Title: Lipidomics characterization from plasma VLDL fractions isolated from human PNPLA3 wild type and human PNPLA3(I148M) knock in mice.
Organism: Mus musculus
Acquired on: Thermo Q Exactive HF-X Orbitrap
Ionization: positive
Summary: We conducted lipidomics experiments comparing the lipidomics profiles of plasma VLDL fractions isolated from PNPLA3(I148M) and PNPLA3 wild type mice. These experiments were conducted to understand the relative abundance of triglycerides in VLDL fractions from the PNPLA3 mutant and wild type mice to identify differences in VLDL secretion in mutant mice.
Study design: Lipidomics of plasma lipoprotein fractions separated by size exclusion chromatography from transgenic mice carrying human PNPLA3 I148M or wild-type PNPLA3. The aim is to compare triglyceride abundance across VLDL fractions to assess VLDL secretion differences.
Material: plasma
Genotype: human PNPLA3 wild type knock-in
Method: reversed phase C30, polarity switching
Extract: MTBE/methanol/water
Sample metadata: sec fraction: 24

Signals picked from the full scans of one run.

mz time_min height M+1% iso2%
273.1668 25.33 1.6e6 - -
229.1295 25.33 1.4e6 - -
255.0852 25.33 1.3e6 - -
217.1295 25.35 1.6e7 9 3
239.1500 25.35 4.3e6 12 -
227.1501 25.35 1.9e6 - -
253.2021 25.35 1.3e6 18 -
267.2178 25.35 1.2e6 - -
281.1970 25.35 1.2e6 - -
267.1814 25.35 1.0e6 - -
279.2542 25.35 9.5e5 - -
301.1616 25.35 9.4e5 - -
265.1657 25.35 9.0e5 - -
225.1346 25.36 8.7e6 10 -
205.1448 25.36 3.1e6 11 10
226.9514 25.36 3.0e6 - -
315.1773 25.36 2.6e6 8 -
331.1722 25.36 2.0e6 - -
223.1186 25.36 1.7e6 - -
211.1916 25.36 1.7e6 - -
353.1542 25.36 1.4e6 - -
241.1659 25.36 1.2e6 - -
215.1139 25.36 1.0e6 - -
279.2178 25.36 9.3e5 - -
329.1930 25.36 9.1e5 - -
265.2022 25.36 7.7e5 - -
249.1708 25.36 7.4e5 - -
294.9387 25.36 7.4e5 - -
211.1191 25.38 7.5e6 10 -
237.1709 25.38 6.4e6 13 -
223.1553 25.38 4.5e6 14 -
341.1930 25.38 4.1e6 13 -
339.1773 25.38 3.2e6 11 -
325.1615 25.38 2.9e6 13 -
209.1398 25.38 2.9e6 10 10
207.1605 25.38 2.6e6 11 14
251.1502 25.38 2.5e6 12 -
299.1824 25.38 2.1e6 14 -
251.1865 25.38 2.1e6 13 -
311.1822 25.38 2.0e6 11 -
327.1772 25.38 1.9e6 - -
345.1880 25.38 1.8e6 - -
285.1668 25.38 1.5e6 - -
323.1823 25.38 1.4e6 - -
254.1611 25.38 1.3e6 - -
337.1600 25.38 1.2e6 - -
237.1345 25.38 1.2e6 - -
268.1402 25.38 1.0e6 - -
309.2029 25.38 1.0e6 - -
323.1451 25.38 1.0e6 - -
367.1702 25.38 9.2e5 - -
365.2044 25.38 8.6e5 - -
269.1719 25.38 8.4e5 - -
313.1979 25.38 8.0e5 - -
297.1668 25.38 7.9e5 - -
307.1874 25.38 7.6e5 - -
211.1553 25.39 4.1e7 11 -
223.1917 25.39 5.4e6 12 -
221.1397 25.39 3.1e6 10 -
252.1442 25.39 2.6e6 - -
207.1242 25.39 2.2e6 8 -
353.1929 25.39 2.2e6 - -
235.1553 25.39 1.9e6 - -
325.1979 25.39 1.6e6 12 -
281.1719 25.39 1.5e6 - -
337.2343 25.39 1.4e6 15 -
240.1454 25.39 1.4e6 - -
339.2138 25.39 1.3e6 - -
345.2758 25.39 1.1e6 - -
255.1563 25.39 1.1e6 - -
293.1719 25.39 1.0e6 - -
337.1980 25.39 9.8e5 27 -
363.2250 25.39 7.9e5 - -
351.1769 25.39 7.5e5 - -
212.1511 25.39 7.2e5 - -
323.2186 25.41 1.9e6 13 -
238.1662 25.41 1.5e6 - -
365.2407 25.41 1.4e6 - -
265.2134 25.41 1.1e6 - -
295.1875 25.41 1.1e6 - -
246.1013 25.41 9.3e5 26 -
353.2292 25.41 8.5e5 - -
209.1761 25.42 4.5e7 12 -
230.1237 25.42 1.5e6 - -
331.2601 25.42 1.2e6 - -
261.0656 25.42 1.1e6 - -
253.1769 25.42 1.1e6 - -
321.2031 25.42 8.3e5 - -
224.1507 25.44 9.1e5 - -
213.1709 25.44 7.8e5 - -
243.1563 25.45 1.9e6 9 8
225.1459 25.45 9.6e5 - -
215.1616 25.45 8.1e5 - -
239.1866 25.47 1.2e7 - -
255.2178 25.47 3.0e6 14 -
333.2394 25.47 1.3e6 - -
362.1506 25.47 9.0e5 20 -
271.1875 25.47 9.0e5 - -
235.1301 25.48 2.2e6 10 -
267.1927 25.51 1.7e6 13 -
297.2031 25.51 1.6e6 18 -
240.1898 25.51 1.4e6 - -
241.2022 25.54 4.9e6 14 -
265.2386 25.54 1.0e6 18 -
203.1503 25.54 1.0e6 - -
221.1761 25.54 1.0e6 - -
249.1458 25.54 7.4e5 - -
225.1710 25.55 6.9e7 12 1
226.1678 25.55 1.0e6 - -
257.1719 25.57 1.1e6 14 -
245.1719 25.61 2.9e6 9 -
251.2229 25.61 9.8e5 16 -
275.1231 25.61 7.8e5 - -
227.1865 25.63 1.8e6 12 -
227.1613 25.64 1.1e6 11 -
227.0702 25.69 2.1e6 9 -
211.1166 25.75 7.3e6 7 -
208.0394 25.76 1.4e6 10 -
226.0121 27.02 1.4e6 - -
242.0347 28.88 8.0e5 - -
